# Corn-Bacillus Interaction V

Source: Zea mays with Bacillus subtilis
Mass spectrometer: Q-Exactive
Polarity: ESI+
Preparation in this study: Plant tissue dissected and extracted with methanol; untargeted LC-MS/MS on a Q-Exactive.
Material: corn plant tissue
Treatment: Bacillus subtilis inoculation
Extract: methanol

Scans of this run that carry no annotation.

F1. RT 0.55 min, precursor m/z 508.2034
* 120.081 -> 100
* 121.084 -> 10
* 149.060 -> 3
* 166.086 -> 95
* 167.090 -> 11
* 168.029 -> 3
* 207.065 -> 5
* 508.199 -> 11

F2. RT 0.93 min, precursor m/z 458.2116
* 85.029 -> 2
* 86.097 -> 2
* 140.068 -> 10
* 147.045 -> 2
* 162.057 -> 1
* 172.109 -> 2
* 183.074 -> 9
* 209.057 -> 6
* 218.880 -> 1
* 237.085 -> 26
* 238.090 -> 2
* 251.105 -> 5
* 279.132 -> 2
* 296.158 -> 35
* 297.166 -> 6
* 308.159 -> 8
* 329.251 -> 1
* 338.168 -> 39
* 339.178 -> 5
* 368.183 -> 1
* 422.197 -> 5
* 458.211 -> 100

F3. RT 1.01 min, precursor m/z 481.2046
* 140.068 -> 34
* 259.119 -> 9
* 277.102 -> 3
* 277.129 -> 58
* 278.133 -> 10
* 302.124 -> 37
* 303.132 -> 5
* 319.116 -> 4
* 319.151 -> 100
* 320.153 -> 22
* 481.202 -> 31

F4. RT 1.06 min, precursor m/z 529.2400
* 146.060 -> 19
* 159.092 -> 3
* 188.071 -> 100
* 189.074 -> 13
* 205.097 -> 30
* 206.101 -> 5

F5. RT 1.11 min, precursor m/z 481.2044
* 140.068 -> 13
* 259.119 -> 9
* 277.129 -> 62
* 278.132 -> 11
* 302.124 -> 32
* 303.127 -> 7
* 319.151 -> 100
* 320.154 -> 20
* 481.203 -> 27

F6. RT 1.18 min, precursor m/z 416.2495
* 89.060 -> 10
* 103.075 -> 29
* 133.088 -> 10
* 147.103 -> 7
* 209.138 -> 100
* 210.145 -> 14
* 296.105 -> 6
* 416.247 -> 19

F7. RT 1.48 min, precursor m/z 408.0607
* 85.029 -> 8
* 97.029 -> 4
* 120.082 -> 9
* 121.030 -> 4
* 161.130 -> 3
* 162.057 -> 7
* 167.073 -> 8
* 182.047 -> 11
* 208.062 -> 3
* 210.040 -> 30
* 211.046 -> 4
* 220.030 -> 3
* 238.039 -> 17
* 256.054 -> 13
* 264.018 -> 86
* 265.025 -> 7
* 282.000 -> 4
* 282.028 -> 100
* 283.032 -> 14
* 306.033 -> 4
* 336.044 -> 4
* 408.059 -> 32

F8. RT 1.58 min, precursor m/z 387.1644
* 85.029 -> 2
* 86.097 -> 13
* 121.028 -> 62
* 130.086 -> 17
* 131.072 -> 2
* 141.019 -> 2
* 144.104 -> 5
* 159.113 -> 7
* 161.131 -> 8
* 163.039 -> 9
* 187.111 -> 4
* 195.068 -> 4
* 199.183 -> 2
* 201.127 -> 8
* 213.079 -> 6
* 387.163 -> 100

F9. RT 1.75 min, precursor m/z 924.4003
* 91.055 -> 4
* 119.049 -> 7
* 147.044 -> 100
* 148.047 -> 11
* 203.121 -> 3
* 204.102 -> 31
* 205.105 -> 4
* 218.120 -> 3
* 274.196 -> 4
* 366.160 -> 3
* 454.256 -> 4
* 600.303 -> 4
* 762.345 -> 9
* 763.345 -> 4
* 924.396 -> 14

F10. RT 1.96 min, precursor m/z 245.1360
* 86.097 -> 18
* 87.100 -> 1
* 124.087 -> 1
* 132.102 -> 1
* 245.136 -> 100

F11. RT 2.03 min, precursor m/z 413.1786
* 85.029 -> 2
* 97.028 -> 1
* 109.030 -> 1
* 120.046 -> 1
* 127.039 -> 1
* 130.088 -> 1
* 148.041 -> 1
* 166.052 -> 1
* 177.057 -> 1
* 201.126 -> 1
* 251.126 -> 2
* 413.179 -> 100

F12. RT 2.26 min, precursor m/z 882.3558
* 120.046 -> 4
* 121.030 -> 4
* 140.070 -> 100
* 141.074 -> 5
* 147.046 -> 30
* 148.050 -> 4
* 162.058 -> 10
* 190.053 -> 5
* 204.106 -> 14
* 208.064 -> 3
* 292.208 -> 3
* 720.314 -> 11
* 721.316 -> 5

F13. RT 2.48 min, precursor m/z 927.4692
* 147.044 -> 8
* 162.055 -> 5
* 199.036 -> 4
* 204.102 -> 10
* 292.201 -> 9
* 314.183 -> 7
* 438.239 -> 13
* 460.221 -> 37
* 461.225 -> 11
* 490.231 -> 100
* 491.234 -> 28

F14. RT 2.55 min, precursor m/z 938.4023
* 91.055 -> 3
* 119.049 -> 8
* 145.028 -> 7
* 147.044 -> 100
* 148.047 -> 10
* 177.055 -> 32
* 178.058 -> 7
* 203.118 -> 6
* 204.102 -> 37
* 205.106 -> 8
* 218.117 -> 4
* 234.113 -> 8
* 235.116 -> 4
* 274.191 -> 5
* 292.202 -> 7
* 293.205 -> 4
* 322.211 -> 5
* 323.216 -> 4
* 468.249 -> 11
* 469.252 -> 19
* 470.255 -> 12
* 938.392 -> 13

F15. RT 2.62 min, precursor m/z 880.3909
* 91.054 -> 4
* 119.049 -> 7
* 147.044 -> 100
* 148.048 -> 9
* 162.055 -> 4
* 204.102 -> 31
* 205.108 -> 4
* 207.065 -> 4
* 274.195 -> 4
* 454.252 -> 4
* 880.388 -> 15

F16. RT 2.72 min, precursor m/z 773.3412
* 119.049 -> 7
* 146.060 -> 24
* 147.044 -> 100
* 148.047 -> 10
* 174.055 -> 9
* 192.066 -> 3
* 203.118 -> 6
* 204.102 -> 40
* 205.105 -> 5
* 218.118 -> 3
* 274.191 -> 6
* 275.172 -> 4
* 292.201 -> 12
* 438.239 -> 7
* 627.303 -> 6
* 773.339 -> 26

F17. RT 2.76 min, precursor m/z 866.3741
* 145.028 -> 27
* 147.044 -> 13
* 162.057 -> 11
* 175.039 -> 18
* 177.055 -> 100
* 178.058 -> 10
* 190.050 -> 5
* 204.105 -> 4
* 207.065 -> 58
* 208.070 -> 8
* 233.128 -> 9
* 234.112 -> 44
* 235.117 -> 8
* 248.128 -> 5
* 304.201 -> 9
* 305.191 -> 6
* 322.212 -> 16
* 323.221 -> 4
* 498.260 -> 13
* 499.261 -> 5
* 690.324 -> 4
* 866.372 -> 19

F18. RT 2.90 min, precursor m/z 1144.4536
* 81.034 -> 4
* 91.054 -> 6
* 109.030 -> 5
* 119.049 -> 14
* 127.040 -> 3
* 145.029 -> 13
* 146.060 -> 8
* 147.044 -> 100
* 148.047 -> 10
* 162.055 -> 20
* 175.039 -> 11
* 177.055 -> 46
* 178.058 -> 7
* 190.053 -> 7
* 192.068 -> 4
* 203.121 -> 8
* 204.102 -> 36
* 207.065 -> 27
* 208.070 -> 4
* 234.112 -> 7
* 1144.468 -> 5

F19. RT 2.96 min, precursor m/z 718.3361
* 91.054 -> 4
* 119.049 -> 8
* 147.044 -> 100
* 148.047 -> 10
* 203.118 -> 7
* 204.102 -> 37
* 205.105 -> 4
* 218.118 -> 4
* 274.191 -> 6
* 275.173 -> 3
* 292.202 -> 7
* 438.239 -> 4
* 572.297 -> 5
* 718.334 -> 28

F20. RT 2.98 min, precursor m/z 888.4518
* 91.054 -> 3
* 119.049 -> 7
* 146.060 -> 3
* 147.044 -> 100
* 148.047 -> 10
* 162.055 -> 11
* 177.055 -> 6
* 190.050 -> 3
* 203.118 -> 4
* 204.102 -> 33
* 205.106 -> 4
* 207.065 -> 6
* 218.118 -> 4
* 232.071 -> 8
* 274.191 -> 5
* 366.156 -> 4
* 436.244 -> 3
* 454.255 -> 5
* 455.130 -> 3
* 457.147 -> 6
* 888.449 -> 17

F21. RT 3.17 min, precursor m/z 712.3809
* 119.049 -> 7
* 147.044 -> 100
* 148.048 -> 10
* 162.055 -> 4
* 177.055 -> 6
* 203.118 -> 7
* 204.102 -> 37
* 205.105 -> 5
* 218.118 -> 4
* 274.192 -> 7
* 275.171 -> 3
* 292.202 -> 8
* 438.238 -> 5
* 566.344 -> 5
* 712.381 -> 33

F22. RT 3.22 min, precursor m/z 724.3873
* 109.030 -> 6
* 119.050 -> 8
* 127.039 -> 8
* 145.030 -> 6
* 146.060 -> 8
* 147.044 -> 100
* 148.047 -> 10
* 162.057 -> 14
* 175.041 -> 4
* 177.055 -> 16
* 190.052 -> 5
* 203.120 -> 7
* 204.102 -> 35
* 205.108 -> 4
* 207.066 -> 12
* 215.147 -> 4
* 218.120 -> 3
* 274.196 -> 6
* 292.201 -> 7
* 438.248 -> 6
* 578.357 -> 4
* 724.380 -> 29

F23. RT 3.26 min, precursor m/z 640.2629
* 145.067 -> 16
* 147.046 -> 30
* 167.073 -> 54
* 173.063 -> 29
* 177.058 -> 12
* 181.053 -> 100
* 201.058 -> 48
* 202.064 -> 10
* 203.074 -> 23
* 205.086 -> 12
* 217.090 -> 13
* 219.069 -> 41
* 233.085 -> 39
* 234.093 -> 43
* 235.100 -> 12
* 378.098 -> 9
* 385.128 -> 28
* 406.128 -> 22
* 415.148 -> 15
* 416.146 -> 21
* 477.202 -> 10
* 640.265 -> 18

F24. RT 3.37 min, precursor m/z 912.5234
* 109.029 -> 6
* 119.049 -> 8
* 127.039 -> 6
* 146.060 -> 15
* 147.044 -> 100
* 148.048 -> 10
* 162.055 -> 17
* 174.055 -> 9
* 175.041 -> 5
* 177.055 -> 18
* 190.053 -> 5
* 192.068 -> 4
* 203.119 -> 7
* 204.102 -> 42
* 205.109 -> 5
* 207.066 -> 13
* 274.192 -> 6
* 292.202 -> 6
* 736.395 -> 5
* 776.415 -> 8
* 876.503 -> 9
* 877.499 -> 5

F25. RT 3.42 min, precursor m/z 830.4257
* 119.049 -> 7
* 147.044 -> 100
* 148.048 -> 10
* 162.055 -> 4
* 177.055 -> 5
* 203.118 -> 11
* 204.102 -> 65
* 205.106 -> 7
* 213.128 -> 78
* 214.131 -> 13
* 218.118 -> 6
* 231.138 -> 4
* 274.191 -> 12
* 275.173 -> 7
* 292.202 -> 21
* 293.205 -> 4
* 357.170 -> 5
* 438.239 -> 14
* 666.376 -> 6
* 812.413 -> 49
* 813.416 -> 31
* 814.421 -> 8

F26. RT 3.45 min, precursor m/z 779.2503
* 86.097 -> 14
* 99.044 -> 3
* 103.040 -> 3
* 109.030 -> 12
* 125.001 -> 3
* 127.040 -> 12
* 145.030 -> 12
* 146.060 -> 17
* 147.046 -> 13
* 162.057 -> 19
* 174.057 -> 4
* 175.042 -> 4
* 177.055 -> 65
* 178.061 -> 8
* 184.073 -> 100
* 190.053 -> 9
* 207.068 -> 10
* 208.063 -> 4
* 265.159 -> 11
* 447.347 -> 3
* 779.252 -> 55

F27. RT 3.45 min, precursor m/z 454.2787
* 145.029 -> 6
* 147.044 -> 3
* 163.078 -> 1
* 177.055 -> 23
* 178.061 -> 2
* 191.070 -> 26
* 192.077 -> 3
* 204.105 -> 2
* 279.170 -> 8
* 413.276 -> 2
* 426.216 -> 2
* 436.268 -> 9
* 437.272 -> 2
* 454.278 -> 100

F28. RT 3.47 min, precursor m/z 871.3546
* 109.030 -> 2
* 145.029 -> 5
* 146.060 -> 4
* 147.046 -> 3
* 161.060 -> 3
* 162.057 -> 4
* 167.070 -> 3
* 177.055 -> 31
* 181.050 -> 7
* 193.086 -> 3
* 207.066 -> 4
* 291.133 -> 4
* 331.057 -> 3
* 381.134 -> 3
* 397.129 -> 4
* 457.181 -> 2
* 545.191 -> 2
* 565.208 -> 2
* 566.209 -> 2
* 579.220 -> 2
* 595.207 -> 4
* 871.353 -> 100

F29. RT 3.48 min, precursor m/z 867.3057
* 107.050 -> 11
* 145.028 -> 10
* 146.062 -> 10
* 147.044 -> 18
* 162.057 -> 20
* 167.070 -> 53
* 173.062 -> 8
* 177.055 -> 45
* 181.050 -> 53
* 191.073 -> 8
* 195.066 -> 10
* 207.069 -> 14
* 209.082 -> 10
* 219.066 -> 15
* 233.081 -> 11
* 234.092 -> 8
* 337.106 -> 11
* 365.102 -> 11
* 369.139 -> 8
* 385.130 -> 10
* 397.129 -> 100
* 398.132 -> 23

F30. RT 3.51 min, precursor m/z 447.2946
* 86.097 -> 2
* 117.034 -> 1
* 133.030 -> 1
* 133.066 -> 1
* 136.062 -> 5
* 145.029 -> 8
* 147.044 -> 3
* 149.061 -> 1
* 177.055 -> 24
* 291.137 -> 1
* 325.113 -> 2
* 351.091 -> 1
* 413.211 -> 1
* 447.293 -> 100

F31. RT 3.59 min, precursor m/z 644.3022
* 131.050 -> 11
* 145.028 -> 20
* 147.044 -> 33
* 163.075 -> 11
* 167.070 -> 52
* 168.074 -> 11
* 177.055 -> 97
* 181.050 -> 100
* 182.053 -> 17
* 191.070 -> 93
* 192.077 -> 22
* 204.102 -> 26
* 225.076 -> 11
* 234.113 -> 41
* 263.092 -> 11
* 305.185 -> 11
* 322.219 -> 13
* 468.250 -> 25
* 469.252 -> 11
* 480.250 -> 24
* 498.260 -> 45
* 499.261 -> 15

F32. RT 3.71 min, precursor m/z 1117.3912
* 109.029 -> 6
* 145.030 -> 11
* 146.061 -> 19
* 147.046 -> 14
* 162.055 -> 36
* 167.072 -> 4
* 174.057 -> 5
* 175.041 -> 5
* 177.057 -> 35
* 181.052 -> 4
* 190.053 -> 16
* 205.047 -> 100
* 206.053 -> 6
* 207.066 -> 20
* 213.129 -> 5
* 249.077 -> 5
* 440.152 -> 12
* 457.149 -> 25
* 459.171 -> 9
* 679.237 -> 73
* 680.239 -> 20
* 693.266 -> 6

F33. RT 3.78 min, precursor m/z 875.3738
* 137.060 -> 14
* 145.029 -> 15
* 167.071 -> 22
* 177.055 -> 100
* 178.058 -> 11
* 181.050 -> 4
* 205.047 -> 42
* 206.051 -> 5
* 291.134 -> 17
* 417.154 -> 4
* 429.156 -> 4
* 565.207 -> 6
* 593.202 -> 4
* 681.302 -> 6

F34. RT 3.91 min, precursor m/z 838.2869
* 81.034 -> 3
* 109.029 -> 6
* 127.039 -> 15
* 145.028 -> 15
* 147.044 -> 8
* 167.073 -> 3
* 169.050 -> 10
* 177.055 -> 100
* 178.058 -> 11
* 181.052 -> 5
* 191.073 -> 3
* 303.091 -> 5
* 345.097 -> 6
* 661.425 -> 8

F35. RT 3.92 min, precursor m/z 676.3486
* 81.071 -> 8
* 95.087 -> 7
* 130.052 -> 6
* 145.030 -> 20
* 147.045 -> 31
* 162.056 -> 5
* 167.072 -> 6
* 177.055 -> 100
* 181.050 -> 6
* 224.113 -> 7
* 277.220 -> 5
* 316.163 -> 22
* 331.082 -> 14
* 332.086 -> 11
* 418.183 -> 6
* 473.161 -> 6
* 529.294 -> 90
* 530.233 -> 6
* 530.297 -> 37
* 531.306 -> 6
* 573.897 -> 5
* 601.324 -> 6

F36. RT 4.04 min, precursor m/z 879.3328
* 95.086 -> 1
* 109.029 -> 2
* 137.070 -> 1
* 145.030 -> 5
* 147.046 -> 5
* 177.055 -> 18
* 178.060 -> 1
* 181.051 -> 1
* 207.068 -> 2
* 228.065 -> 1
* 242.082 -> 4
* 256.098 -> 4
* 257.106 -> 1
* 265.157 -> 1
* 285.122 -> 1
* 287.141 -> 1
* 323.094 -> 1
* 461.173 -> 1
* 473.080 -> 1
* 836.392 -> 1
* 850.309 -> 1
* 879.333 -> 100

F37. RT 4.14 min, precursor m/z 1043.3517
* 131.050 -> 6
* 145.029 -> 36
* 147.046 -> 14
* 162.056 -> 6
* 167.070 -> 45
* 173.061 -> 6
* 177.055 -> 100
* 178.060 -> 17
* 181.052 -> 45
* 191.072 -> 10
* 195.067 -> 9
* 201.058 -> 12
* 207.065 -> 26
* 217.088 -> 5
* 219.068 -> 12
* 233.084 -> 12
* 337.113 -> 17
* 365.108 -> 14
* 382.112 -> 6
* 397.129 -> 92
* 398.139 -> 19
* 415.142 -> 6

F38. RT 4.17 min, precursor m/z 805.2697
* 119.049 -> 13
* 146.983 -> 4
* 147.044 -> 100
* 148.049 -> 7
* 167.073 -> 14
* 177.055 -> 12
* 181.050 -> 68
* 182.056 -> 6
* 191.073 -> 6
* 207.069 -> 7
* 233.081 -> 10
* 235.097 -> 11
* 351.091 -> 5
* 353.108 -> 5
* 365.108 -> 7
* 371.112 -> 9
* 383.119 -> 4
* 385.128 -> 10
* 397.128 -> 16
* 415.139 -> 15
* 416.148 -> 6
* 623.222 -> 5

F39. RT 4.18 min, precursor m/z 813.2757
* 85.029 -> 7
* 127.041 -> 22
* 131.051 -> 6
* 145.030 -> 5
* 145.051 -> 10
* 147.044 -> 44
* 162.056 -> 5
* 163.062 -> 6
* 167.073 -> 5
* 177.055 -> 35
* 181.051 -> 6
* 184.076 -> 24
* 191.073 -> 5
* 205.051 -> 7
* 213.130 -> 6
* 232.075 -> 18
* 323.091 -> 5
* 395.115 -> 8
* 439.143 -> 5
* 440.152 -> 21
* 520.925 -> 5
* 813.275 -> 100

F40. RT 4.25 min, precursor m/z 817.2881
* 117.035 -> 4
* 145.028 -> 29
* 147.046 -> 5
* 167.073 -> 6
* 177.055 -> 80
* 178.058 -> 8
* 181.050 -> 19
* 191.073 -> 3
* 207.068 -> 3
* 385.135 -> 3
* 401.123 -> 7
* 653.259 -> 4
* 817.294 -> 100

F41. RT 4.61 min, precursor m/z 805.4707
* 86.097 -> 2
* 145.029 -> 2
* 146.983 -> 2
* 147.046 -> 5
* 177.055 -> 9
* 338.922 -> 1
* 344.292 -> 1
* 435.382 -> 1
* 478.572 -> 2
* 622.497 -> 2
* 743.485 -> 5
* 744.486 -> 2
* 745.477 -> 5
* 805.471 -> 100

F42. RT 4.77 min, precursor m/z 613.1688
* 145.028 -> 24
* 147.044 -> 51
* 148.049 -> 6
* 177.055 -> 100
* 178.058 -> 11
* 199.040 -> 8
* 397.129 -> 24
* 398.131 -> 8
* 419.111 -> 47
* 420.113 -> 10
* 427.139 -> 18
* 428.148 -> 5
* 449.121 -> 31
* 450.123 -> 9
* 613.169 -> 23

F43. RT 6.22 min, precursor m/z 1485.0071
* 81.070 -> 5
* 95.086 -> 4
* 97.028 -> 4
* 134.982 -> 6
* 184.073 -> 5
* 519.293 -> 22
* 520.296 -> 10
* 597.487 -> 6
* 598.489 -> 4
* 599.502 -> 5
* 709.479 -> 6
* 710.482 -> 4
* 797.518 -> 100
* 798.379 -> 3
* 798.521 -> 82
* 799.523 -> 20

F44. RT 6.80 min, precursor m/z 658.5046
* 81.071 -> 1
* 89.060 -> 1
* 109.102 -> 1
* 227.092 -> 5
* 280.139 -> 1
* 322.132 -> 2
* 379.252 -> 1
* 416.249 -> 1
* 434.251 -> 8
* 435.264 -> 3
* 546.299 -> 1
* 546.376 -> 17
* 547.379 -> 7
* 548.395 -> 1
* 658.502 -> 100

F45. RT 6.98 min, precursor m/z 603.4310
* 81.070 -> 13
* 95.087 -> 12
* 109.102 -> 3
* 279.234 -> 3
* 323.195 -> 89
* 324.205 -> 20
* 325.211 -> 100
* 326.215 -> 23
* 347.224 -> 4
* 349.241 -> 9
